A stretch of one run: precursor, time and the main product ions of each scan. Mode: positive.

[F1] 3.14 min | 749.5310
367.2794 (4), 391.2115 (3), 405.2302 (6), 437.2530 (2), 443.2517 (3), 465.2497 (18), 615.4601 (10), 629.4776 (65), 675.4761 (1), 687.2944 (1), 689.4912 (100), 707.4648 (1), 707.4982 (5), 749.5217 (59)

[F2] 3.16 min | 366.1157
88.1123 (48), 181.0583 (15), 201.0440 (20), 223.0737 (21), 223.1091 (52), 279.0895 (100), 279.1170 (14), 282.1754 (49), 307.1528 (27), 324.2210 (65), 325.2286 (23), 349.2106 (10), 349.3108 (21), 366.1111 (27)

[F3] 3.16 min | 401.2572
59.0604 (4), 239.1226 (2), 272.1635 (7), 312.2971 (14), 323.2251 (100), 324.2426 (12), 341.1005 (29), 348.3315 (4), 360.2126 (3), 383.2429 (4), 383.3141 (3), 383.3264 (11), 384.1752 (8), 401.2552 (36)

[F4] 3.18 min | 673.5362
315.2264 (2), 329.2437 (100), 367.2836 (16), 389.2614 (5), 613.5031 (19), 631.5163 (4), 673.5364 (61)

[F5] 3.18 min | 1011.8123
309.2124 (5), 383.2515 (2), 401.2588 (2), 635.4950 (3), 653.4999 (2), 667.5199 (91), 727.5398 (12), 951.7032 (1), 951.7951 (1), 1011.8142 (100)

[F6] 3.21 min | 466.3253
169.0258 (3), 323.2264 (3), 324.2280 (7), 384.2460 (2), 405.2242 (4), 405.2444 (2), 406.2325 (39), 419.3668 (3), 425.1358 (2), 425.2464 (2), 425.3241 (2), 431.2659 (11), 449.2688 (3), 466.3296 (100)

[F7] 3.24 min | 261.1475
98.9760 (100), 99.9784 (37), 140.0015 (40), 141.0077 (32), 141.0400 (20), 158.9956 (30), 159.0315 (11), 159.0391 (13), 159.9719 (18), 159.9995 (19), 160.0376 (20), 201.0291 (11), 201.0618 (10), 243.2124 (11)

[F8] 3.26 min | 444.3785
59.0632 (37), 88.1125 (1), 100.1119 (1), 310.2191 (1), 311.2917 (1), 315.1786 (2), 323.2292 (2), 324.2294 (8), 384.2526 (1), 384.2714 (1), 427.2943 (1), 427.3080 (2), 427.3711 (2), 444.3803 (100)

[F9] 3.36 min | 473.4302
59.0626 (2), 88.1135 (27), 295.1960 (1), 301.1419 (5), 411.9505 (1), 413.2659 (100), 413.3312 (2), 414.2593 (3), 414.2799 (1), 415.2775 (3), 473.4278 (34)

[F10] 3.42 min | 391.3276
57.0725 (2), 71.0875 (4), 113.1330 (3), 121.0285 (2), 149.0233 (100), 167.0340 (13), 261.1481 (2), 279.1598 (8)

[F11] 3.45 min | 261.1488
98.9751 (100), 99.9797 (30), 140.0033 (37), 141.0029 (30), 141.0339 (9), 158.9982 (24), 159.0330 (31), 160.0035 (10), 160.0383 (20), 201.0180 (11), 201.0590 (23), 201.1002 (21), 219.1340 (8), 243.2240 (10)

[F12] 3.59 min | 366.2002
88.1133 (40), 139.0157 (3), 201.0454 (11), 223.1130 (8), 279.0929 (100), 279.1916 (2), 282.1940 (2), 324.1646 (3), 324.1918 (2), 331.9557 (2), 347.9571 (3), 349.2834 (3), 349.2986 (5), 366.1994 (39)

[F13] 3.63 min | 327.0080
88.1157 (21), 98.9857 (100), 152.0570 (7), 152.0681 (12), 153.0677 (14), 168.0534 (10), 174.9913 (71), 215.0200 (9), 228.0903 (10), 233.0369 (20), 250.9998 (56), 251.0474 (9), 310.3110 (37), 327.0099 (80)

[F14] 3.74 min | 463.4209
88.1133 (4), 123.1161 (3), 307.3051 (1), 324.2908 (2), 342.0183 (3), 362.3427 (2), 372.3261 (1), 390.3375 (15), 402.9520 (1), 405.3225 (1), 445.3730 (1), 446.1367 (1), 446.3950 (1), 463.4247 (100)

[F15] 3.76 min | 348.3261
86.0992 (4), 88.1143 (3), 98.9847 (9), 112.0769 (4), 113.0600 (4), 154.1222 (2), 174.9946 (3), 176.9890 (6), 252.9964 (5), 254.9959 (4), 313.2697 (4), 331.0020 (25), 331.3133 (3), 348.3251 (100)

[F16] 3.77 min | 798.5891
113.1327 (2), 149.0230 (23), 167.0330 (7), 261.1478 (3), 279.1584 (9), 391.2835 (100), 408.3111 (3), 798.5832 (17)

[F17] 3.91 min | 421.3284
154.9323 (2), 198.9597 (4), 256.9593 (1), 257.0007 (26), 298.0135 (2), 300.9885 (5), 314.0060 (4), 326.0400 (8), 338.1859 (1), 338.9601 (2), 361.0493 (5), 386.3533 (5), 404.1401 (3), 421.3292 (100)

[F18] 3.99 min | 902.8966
571.1641 (1), 649.2114 (4), 650.2137 (1), 689.2426 (5), 690.2460 (2), 729.2736 (1), 767.2894 (11), 768.2923 (5), 807.3210 (8), 808.3245 (4), 885.3661 (100), 886.3690 (77), 887.3698 (2), 902.8964 (5)

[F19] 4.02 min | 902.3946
649.2101 (7), 689.2415 (8), 767.2869 (18), 807.3186 (15), 882.5418 (4), 885.3654 (100), 886.3661 (13), 886.6151 (6), 887.0846 (7), 887.3219 (10), 887.5353 (20), 887.7632 (18), 888.0181 (15), 902.3929 (15)

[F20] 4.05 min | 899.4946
427.2915 (5), 428.2951 (10), 714.5119 (8), 714.5488 (3), 890.3776 (7), 891.3732 (100), 892.3786 (10), 892.3990 (4), 894.3758 (3)

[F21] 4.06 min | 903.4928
649.2108 (3), 650.2139 (5), 689.2418 (4), 690.2446 (6), 767.2888 (7), 768.2907 (14), 807.3206 (4), 808.3222 (12), 883.5419 (3), 885.3657 (30), 886.3690 (100), 887.3687 (25), 888.3186 (20), 888.7709 (15)

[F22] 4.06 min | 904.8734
690.2452 (2), 691.2437 (3), 767.2885 (2), 768.2870 (4), 769.2949 (7), 808.3225 (2), 809.3254 (6), 885.3693 (26), 886.3718 (9), 887.3749 (100), 888.3749 (19), 889.3770 (4), 902.3932 (2), 904.8698 (10)

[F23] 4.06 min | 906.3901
693.2477 (1), 770.2984 (2), 771.3017 (3), 810.3419 (1), 811.3340 (3), 885.3689 (5), 886.3682 (11), 887.3670 (10), 888.3712 (12), 889.3778 (100), 906.3948 (23)

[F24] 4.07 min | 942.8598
767.2930 (4), 807.3034 (2), 807.3395 (1), 885.3731 (44), 886.3410 (1), 886.3806 (3), 889.3936 (2), 904.3433 (100), 904.4146 (2), 904.8747 (3), 907.3705 (2), 912.8318 (2), 934.3647 (10), 942.8639 (71)

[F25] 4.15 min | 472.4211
59.0625 (13), 88.1120 (7), 102.1295 (18), 132.1425 (7), 315.1777 (24), 351.2540 (21), 352.2612 (62), 412.2291 (5), 412.2829 (8), 413.2635 (60), 414.2686 (100), 427.3141 (5), 455.3181 (5), 472.4171 (66)

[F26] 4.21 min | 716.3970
119.0887 (16), 285.1717 (11), 431.2250 (17), 539.2800 (7), 547.2957 (14), 563.2908 (18), 565.2935 (26), 565.3115 (13), 573.3844 (12), 680.7360 (5), 699.3478 (20), 699.3791 (71), 699.4999 (4), 716.4056 (100)

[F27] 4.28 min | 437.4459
88.1133 (53), 149.0231 (71), 150.0272 (34), 167.0331 (14), 256.9650 (6), 262.1493 (6), 279.1581 (5), 280.1622 (11), 350.3413 (18), 377.2039 (6), 391.2892 (10), 392.2892 (100), 396.2941 (7), 437.4463 (52)

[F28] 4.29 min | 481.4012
88.1138 (54), 89.1168 (28), 90.1158 (6), 132.1393 (12), 141.0659 (4), 256.2116 (3), 257.0009 (9), 282.0443 (3), 413.2511 (3), 413.2781 (4), 421.3673 (10), 439.2527 (2), 479.8501 (3), 481.3991 (100)

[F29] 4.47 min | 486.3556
88.1138 (33), 100.1139 (4), 322.0720 (4), 382.1683 (4), 383.1138 (3), 399.2663 (6), 405.3115 (3), 426.1858 (4), 426.2863 (4), 426.3358 (4), 428.3754 (2), 451.3829 (2), 469.2941 (2), 486.3545 (100)

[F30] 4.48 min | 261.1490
88.1151 (10), 98.9740 (100), 99.9801 (61), 140.0028 (9), 141.0070 (16), 141.0389 (12), 143.0524 (6), 159.0298 (13), 159.9929 (20), 160.0354 (30), 187.1531 (14), 200.0563 (11), 201.0583 (37), 201.0842 (11)

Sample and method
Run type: pooled QC
Title: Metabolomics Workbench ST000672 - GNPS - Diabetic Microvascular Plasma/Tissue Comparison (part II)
